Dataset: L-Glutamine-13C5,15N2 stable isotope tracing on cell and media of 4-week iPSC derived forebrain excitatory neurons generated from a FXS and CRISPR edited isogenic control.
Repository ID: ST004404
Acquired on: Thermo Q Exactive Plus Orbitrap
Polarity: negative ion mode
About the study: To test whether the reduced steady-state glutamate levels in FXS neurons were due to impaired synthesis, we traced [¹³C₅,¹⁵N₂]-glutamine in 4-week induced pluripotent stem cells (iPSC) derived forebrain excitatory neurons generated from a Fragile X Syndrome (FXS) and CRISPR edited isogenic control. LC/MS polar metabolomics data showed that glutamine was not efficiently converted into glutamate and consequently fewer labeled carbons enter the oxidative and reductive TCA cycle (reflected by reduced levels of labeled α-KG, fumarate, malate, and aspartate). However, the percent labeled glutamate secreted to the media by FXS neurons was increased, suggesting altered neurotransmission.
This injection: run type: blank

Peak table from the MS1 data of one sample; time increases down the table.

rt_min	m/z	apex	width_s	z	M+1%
7.45	172.062	1.7e5	6	-	-
7.45	381.085	1.7e5	7	-	-
7.45	396.021	1.6e5	7	-	-
7.45	398.018	1.6e5	5	-	-
7.45	160.051	1.4e5	9	-	-
7.45	152.046	1.4e5	6	-	-
7.45	177.077	1.3e5	6	-	-
7.45	164.046	1.3e5	4	-	-
7.45	167.836	1.2e5	11	-	-
7.45	166.061	1.2e5	6	-	-
7.45	173.082	1.1e5	7	-	-
7.45	113.034	9.7e4	13	-	-
7.45	139.050	9.2e4	9	-	-
7.45	206.082	9.0e4	6	-	-
7.45	188.056	8.8e4	13	-	-
7.45	171.831	8.3e4	17	-	-
7.45	228.089	7.8e4	5	-	-
7.45	279.955	6.7e4	6	-	-
7.45	360.011	5.8e4	6	-	-
7.47	518.203	3.8e5	10	1	25
7.47	73.028	2.7e5	115	-	-
7.47	134.864	2.3e5	20	-	-
7.47	84.044	1.4e5	7	-	-
7.47	201.802	1.2e5	9	-	-
7.47	133.040	1.0e5	7	-	-
7.47	404.087	7.1e4	9	-	-
7.47	540.185	6.9e4	7	-	-
7.47	197.093	6.9e4	7	-	-
7.50	470.170	3.2e5	7	1	20
7.50	282.120	2.5e5	16	-	-
7.50	72.008	2.3e5	9	-	-
7.50	424.127	1.6e5	16	1	19
7.50	171.102	1.5e5	26	-	-
7.50	176.071	1.2e5	20	-	-
7.50	103.039	1.1e5	20	-	-
7.50	135.970	8.9e4	13	-	-
7.50	469.173	8.6e4	7	-	-
7.50	279.952	7.2e4	7	-	-
7.50	100.984	6.4e4	9	-	-
7.50	641.157	1.4e5	7	1	19
7.50	280.070	1.0e5	17	-	-
7.52	323.079	5.4e5	17	-	-
7.52	480.117	2.9e5	9	1	17
7.52	378.073	1.8e5	6	-	-
7.52	571.217	1.2e5	7	-	-
7.52	479.121	7.2e4	9	-	-
7.52	269.249	6.9e4	48	-	-
7.52	379.069	5.9e5	10	1	13
7.52	501.213	9.9e4	11	1	23
7.52	257.819	9.7e4	5	-	-
7.52	592.281	8.8e4	9	-	-
7.52	255.822	8.1e4	4	-	-
7.54	130.050	5.3e5	18	-	-
7.54	280.253	1.5e5	9	-	-
7.54	91.039	1.5e5	118	-	-
7.54	886.291	1.0e5	7	-	-
7.54	531.205	8.7e4	9	1	46
7.54	591.184	7.2e4	7	-	-
7.54	74.992	6.8e4	14	-	-
7.54	185.111	6.7e4	16	-	-
7.54	303.921	6.6e4	3	-	-
7.55	606.297	8.6e4	9	-	-
7.55	539.191	6.8e4	9	-	-
7.57	568.205	5.9e5	7	-	-
7.57	128.071	4.4e5	14	-	-
7.57	215.020	2.8e5	16	-	-
7.57	369.121	2.0e5	10	1	21
7.57	96.044	1.5e5	21	-	-
7.57	96.008	1.2e5	11	-	-
7.57	599.171	1.0e5	9	1	24
7.57	525.211	1.0e5	9	-	-
7.57	125.035	1.0e5	7	-	-
7.57	136.990	9.8e4	10	-	-
7.57	154.086	9.2e4	26	-	-
7.57	227.108	8.9e4	14	-	-
7.57	174.077	8.2e4	14	-	-
7.57	345.080	6.7e4	9	-	-
7.57	164.115	6.7e4	11	-	-
7.57	324.083	6.2e4	9	-	-
7.57	246.062	6.1e4	6	-	-
7.57	165.074	5.9e4	7	-	-
7.57	423.167	1.1e5	11	-	-
7.59	97.028	3.6e5	7	-	-
7.59	70.026	2.5e5	14	-	-
7.59	182.082	2.3e5	11	-	-
7.59	215.010	2.0e5	9	-	-
7.59	215.046	1.6e5	10	-	-
7.59	217.018	1.4e5	7	-	-
7.59	322.083	1.3e5	16	-	-
7.59	161.058	1.1e5	9	-	-
7.59	123.044	9.8e4	20	-	-
7.59	438.143	9.6e4	10	-	-
7.59	491.192	8.5e4	11	-	-
7.59	490.136	7.2e4	10	-	-
7.59	546.131	6.9e4	7	-	-
7.59	278.982	6.1e4	11	-	-
7.60	636.230	1.5e5	10	1	30
7.60	538.145	1.3e5	10	-	-
7.61	237.117	4.0e5	13	1	16
7.61	424.164	3.6e5	7	1	18
7.61	140.071	3.1e5	18	-	-
7.61	111.007	2.2e5	7	-	-
7.61	206.103	1.7e5	14	-	-
7.61	192.087	1.4e5	23	-	-
7.61	348.111	1.3e5	3	-	-
7.61	157.086	1.2e5	119	-	-
7.61	605.181	1.1e5	6	-	-
7.61	502.124	1.1e5	10	-	-
7.61	136.039	1.1e5	13	-	-
7.61	80.049	9.5e4	9	-	-
7.61	184.061	8.9e4	14	-	-
7.61	264.047	8.8e4	6	-	-
7.61	140.034	7.8e4	13	-	-
7.61	430.157	7.7e4	10	-	-
7.61	185.118	6.7e4	6	-	-
7.61	482.150	6.3e4	9	-	-
7.64	150.066	1.7e5	4	-	-
7.64	233.043	1.7e5	11	-	-
7.64	182.043	1.6e5	9	-	-
7.64	670.200	1.4e5	8	-	-
7.64	656.203	1.2e5	9	-	-
7.64	280.079	1.2e5	13	-	-
7.64	461.171	1.0e5	14	-	-
7.64	81.033	8.2e4	6	-	-
7.64	185.154	8.0e4	14	-	-
7.64	406.153	7.6e4	9	-	-
7.66	172.035	5.0e5	10	-	-
7.66	72.008	4.5e5	4	-	-
7.66	293.010	3.1e5	11	-	-
7.66	141.018	2.3e5	27	-	-
7.66	474.177	9.3e4	10	-	-
7.66	219.106	7.2e4	10	-	-
7.67	460.168	3.9e5	13	-	-
7.67	280.258	7.5e4	13	-	-
7.67	421.145	6.4e4	8	-	-
7.69	118.979	2.1e5	24	-	-
7.69	148.990	1.6e5	10	-	-
7.69	239.023	1.5e5	6	-	-
7.69	295.007	1.3e5	13	-	-
7.69	170.081	1.3e5	27	-	-
7.69	139.006	1.1e5	21	-	-
7.69	138.055	9.7e4	26	-	-
7.69	112.015	8.6e4	20	-	-
7.69	103.998	8.5e4	18	-	-
7.69	383.077	7.8e4	11	-	-
7.69	264.073	7.6e4	5	-	-
7.69	307.084	2.6e5	17	-	-
7.69	535.182	2.0e5	7	-	-
7.71	235.076	3.4e5	12	-	-
7.71	111.007	2.9e5	11	-	-
7.71	200.053	2.4e5	10	-	-
7.71	141.016	2.2e5	21	-	-
7.71	153.016	1.9e5	21	-	-
7.71	79.955	1.5e5	8	-	-
7.71	200.041	1.0e5	10	-	-
7.71	133.065	9.6e4	21	-	-
7.71	617.219	9.6e4	10	-	-
7.71	279.164	9.1e4	11	-	-
7.71	109.028	8.4e4	14	-	-
7.71	367.329	8.0e4	4	-	-
7.71	136.990	7.9e4	6	-	-
7.71	360.132	7.9e4	10	-	-
7.73	122.063	3.2e5	10	-	-
7.73	102.055	1.9e5	27	-	-
7.73	302.128	1.3e5	7	-	-
7.73	127.019	1.1e5	8	-	-
7.73	97.044	9.0e4	17	-	-
7.73	366.883	8.0e4	11	-	-
7.73	536.186	7.8e4	6	-	-
7.73	268.058	7.7e4	10	-	-
7.73	108.019	7.5e4	6	-	-
7.73	135.970	7.3e4	6	-	-
7.74	401.076	4.3e5	14	-	-
7.74	354.094	9.2e4	8	-	-
7.74	365.125	7.5e4	11	-	-
7.76	305.104	2.5e5	8	-	-
7.76	206.066	2.0e5	11	-	-
7.76	119.047	1.8e5	11	-	-
7.76	367.335	1.4e5	10	-	-
7.76	212.054	1.4e5	11	-	-
7.76	299.099	1.1e5	9	-	-
7.76	278.125	9.8e4	12	-	-
7.76	341.109	9.5e4	14	-	-
7.76	116.927	9.1e4	10	-	-
7.76	136.032	8.8e4	6	-	-
7.76	455.167	8.8e4	8	-	-
7.76	300.119	3.6e5	10	-	-
7.76	352.094	2.0e5	10	-	-
7.76	238.128	8.8e4	17	-	-
7.76	340.204	8.4e4	20	-	-
7.76	340.070	6.2e4	7	-	-
7.78	147.029	5.1e5	11	-	-
7.78	246.076	4.1e5	11	-	-
7.78	166.043	3.3e5	10	-	-
7.78	508.198	2.9e5	9	-	-
7.78	205.035	2.9e5	31	-	-
7.78	458.152	1.4e5	10	-	-
7.78	183.071	1.4e5	10	-	-
7.78	79.955	1.3e5	8	-	-
7.78	234.098	1.1e5	7	-	-
7.78	473.240	1.0e5	14	-	-
7.78	215.056	1.0e5	8	-	-
7.78	88.011	9.5e4	16	-	-
7.78	259.091	8.2e4	7	-	-
7.78	96.016	7.0e4	7	-	-
7.78	234.062	6.1e4	6	-	-
7.78	297.244	6.0e4	10	-	-
7.78	462.097	5.9e4	16	-	-
7.80	159.029	4.3e5	34	-	-
7.80	265.148	3.3e5	36	-	-
7.80	163.049	2.1e5	23	-	-
7.80	104.034	1.6e5	7	-	-
7.80	157.051	1.4e5	6	-	-
7.80	367.060	1.4e5	4	-	-
7.80	307.104	1.2e5	10	-	-
7.80	95.024	1.1e5	8	-	-
7.80	213.186	9.5e4	7	-	-
7.80	367.158	8.6e4	10	-	-
7.80	248.094	8.3e4	10	-	-
7.80	427.072	7.9e4	11	-	-
7.80	367.178	6.8e4	6	-	-
7.80	402.079	6.5e4	10	-	-
7.80	117.055	6.4e4	7	-	-
7.80	493.159	6.3e4	5	-	-
7.80	367.031	6.2e4	6	-	-
7.81	328.046	5.0e5	3	-	-
7.81	238.089	9.7e4	6	-	-
7.83	169.097	3.1e5	21	-	-
7.83	242.052	3.1e5	14	-	-
7.83	278.088	2.6e5	14	-	-
7.83	417.188	1.8e5	17	-	-
7.83	349.162	1.7e5	17	-	-
7.83	126.055	1.4e5	40	-	-
7.83	367.143	1.1e5	11	-	-
7.83	269.213	1.0e5	7	-	-
7.83	236.105	1.0e5	16	-	-
7.83	123.901	8.8e4	8	-	-
7.83	221.012	8.7e4	21	-	-
7.83	463.094	2.5e5	17	1	19
7.83	524.157	7.7e4	14	-	-
7.85	445.083	5.1e5	14	1	21
7.85	385.116	4.5e5	16	1	15
7.85	254.104	4.0e5	11	-	-
7.85	223.090	4.0e5	7	-	-
7.85	366.119	3.7e5	14	-	-
7.85	367.130	3.6e5	17	-	-
7.85	223.096	2.9e5	4	-	-
7.85	554.159	2.5e5	16	-	-
7.85	205.052	2.4e5	28	-	-
7.85	462.129	2.4e5	10	-	-
7.85	367.137	1.9e5	14	-	-
7.85	108.044	1.7e5	13	-	-
7.85	444.087	1.6e5	11	-	-
7.85	91.777	1.5e5	17	-	-
7.85	206.083	1.4e5	10	-	-
7.85	247.063	1.3e5	15	-	-
7.85	123.044	1.2e5	7	-	-
7.85	383.065	9.3e4	16	-	-
7.85	417.211	9.3e4	10	-	-
7.85	143.031	6.7e4	6	-	-
7.85	266.151	6.2e4	5	-	-
7.85	555.155	4.9e5	12	1	21
7.85	266.105	4.1e5	11	-	-
7.85	339.200	3.9e5	28	-	-
7.85	236.094	2.1e5	13	-	-
7.85	361.008	1.9e5	10	-	-
7.85	400.165	1.2e5	17	-	-
7.85	490.979	1.1e5	11	-	-
7.87	297.153	4.7e5	28	-	-
7.87	334.126	4.3e5	8	-	-
7.87	87.039	4.0e5	7	-	-
7.87	160.081	3.9e5	10	-	-
7.87	93.045	3.7e5	10	-	-
7.87	110.071	2.3e5	10	-	-
7.87	135.011	1.8e5	41	-	-
7.87	148.990	1.6e5	11	-	-
7.87	342.120	1.4e5	11	-	-
7.87	96.984	1.0e5	7	-	-
7.87	313.165	1.0e5	7	-	-
7.87	366.879	9.2e4	4	-	-
7.90	88.039	5.6e5	25	-	-
7.90	155.058	2.0e5	7	-	-
7.90	162.022	1.9e5	17	-	-
7.90	248.080	1.8e5	15	-	-
7.90	185.027	1.4e5	23	-	-
7.90	120.037	1.3e5	10	-	-
7.90	143.070	1.3e5	129	-	-
7.90	349.072	1.2e5	5	-	-
7.90	384.119	1.2e5	14	-	-
7.90	673.223	9.2e4	7	-	-
7.90	572.167	2.2e5	14	-	-
7.90	470.115	1.8e5	11	-	-
7.90	322.112	1.6e5	20	-	-
7.90	280.050	8.5e4	11	-	-
7.92	151.984	2.9e5	11	-	-
7.92	314.185	2.6e5	4	-	-
7.92	326.188	2.2e5	27	-	-
7.92	96.968	2.1e5	17	-	-
7.92	525.214	1.6e5	4	-	-
7.92	103.039	1.4e5	14	-	-
7.92	536.146	1.3e5	11	-	-
7.92	238.075	1.2e5	10	-	-
7.93	552.226	2.4e5	18	-	-
7.93	595.238	1.2e5	8	-	-
7.94	99.044	3.6e5	34	-	-
7.94	295.077	3.1e5	9	-	-
7.94	177.040	2.4e5	14	-	-
7.94	97.045	2.3e5	6	-	-
7.94	229.540	2.1e5	5	-	-
7.94	312.111	1.3e5	10	-	-
7.94	299.099	1.1e5	7	-	-
7.95	535.235	3.0e5	17	-	-
7.95	652.246	2.6e5	14	-	-
7.95	456.186	2.6e5	14	-	-
7.95	667.215	1.8e5	14	-	-
7.95	580.153	9.5e4	8	-	-
7.97	296.115	5.2e5	16	-	-
7.97	150.056	4.8e5	13	-	-
7.97	131.065	3.6e5	10	-	-
7.97	86.032	3.4e5	17	-	-
7.97	336.095	2.0e5	11	-	-
7.97	312.173	1.7e5	31	-	-
7.97	277.033	1.3e5	13	-	-
7.97	70.806	1.3e5	8	-	-
7.97	227.108	9.2e4	15	-	-
7.97	284.061	8.8e4	11	-	-
7.97	309.110	2.5e5	13	-	-
7.97	310.113	2.3e5	11	-	-
7.97	443.080	1.4e5	10	-	-
7.97	288.551	1.3e5	10	-	-
7.99	111.008	3.7e5	14	-	-
7.99	296.102	3.5e5	18	-	-
7.99	145.051	3.2e5	8	-	-
7.99	74.023	2.8e5	6	-	-
7.99	155.079	2.6e5	11	-	-
7.99	148.077	2.2e5	10	-	-
7.99	123.008	2.1e5	32	-	-
7.99	268.135	1.7e5	8	-	-
7.99	268.129	1.7e5	10	-	-
7.99	442.155	1.5e5	9	-	-
7.99	91.070	1.2e5	13	-	-
8.00	312.119	6.0e5	11	-	-
8.00	311.116	2.0e5	14	-	-
8.00	409.183	1.9e5	14	-	-
8.00	236.094	6.2e4	8	-	-
8.01	118.053	6.0e5	8	-	-
8.01	176.072	5.8e5	14	-	-
8.01	158.061	3.5e5	18	-	-
8.01	504.181	3.3e5	20	-	-
8.01	272.125	2.1e5	16	-	-
8.01	121.094	1.9e5	7	-	-
8.01	71.024	1.9e5	11	-	-
8.01	141.017	1.6e5	6	-	-
8.01	180.087	1.6e5	13	-	-
8.01	690.225	1.3e5	18	-	-
8.02	592.252	2.6e5	11	-	-
8.02	458.186	1.4e5	17	-	-
8.04	314.305	5.3e5	4	-	-
8.04	314.183	3.8e5	4	-	-
8.04	314.074	2.8e5	7	-	-
8.04	132.037	2.3e5	11	-	-
8.04	314.065	2.1e5	4	-	-
8.04	510.185	1.3e5	11	-	-
8.04	278.981	6.3e4	8	-	-
8.04	313.941	2.5e5	4	-	-
8.04	635.246	1.1e5	10	-	-
8.04	591.255	7.6e4	7	-	-
8.06	314.162	5.3e5	5	-	-
8.06	384.104	2.8e5	15	-	-
8.06	278.092	2.4e5	12	-	-
8.06	108.044	1.7e5	39	-	-
8.06	127.039	9.7e4	36	-	-
8.06	307.084	8.9e4	7	-	-
8.06	580.153	7.4e4	8	-	-
8.07	517.174	1.5e5	16	-	-
8.09	518.170	6.1e5	11	-	-
8.09	93.033	5.5e5	48	-	-
8.09	411.199	4.3e5	14	1	20
8.09	331.132	2.8e5	7	-	-
8.09	206.070	2.7e5	14	-	-
8.09	165.019	1.8e5	13	-	-
8.09	726.332	1.6e5	8	-	-
8.09	105.063	1.6e5	11	-	-
8.09	331.140	1.2e5	7	-	-
8.09	504.164	1.2e5	9	-	-
8.09	392.104	9.8e4	10	-	-
8.09	583.228	9.0e4	11	-	-
8.09	551.211	3.5e5	8	-	-
8.09	559.197	3.1e5	7	-	-
8.09	286.061	1.9e5	10	-	-
8.09	367.081	1.1e5	6	-	-
8.09	380.137	1.0e5	8	-	-
8.09	260.081	8.9e4	28	-	-
8.09	556.159	7.7e4	6	-	-
8.11	382.104	5.8e5	11	-	-
8.11	152.063	5.0e5	13	-	-
8.11	152.058	3.9e5	10	-	-
8.11	152.011	3.9e5	10	-	-
8.11	89.055	3.1e5	13	-	-
8.11	599.248	2.6e5	8	1	31
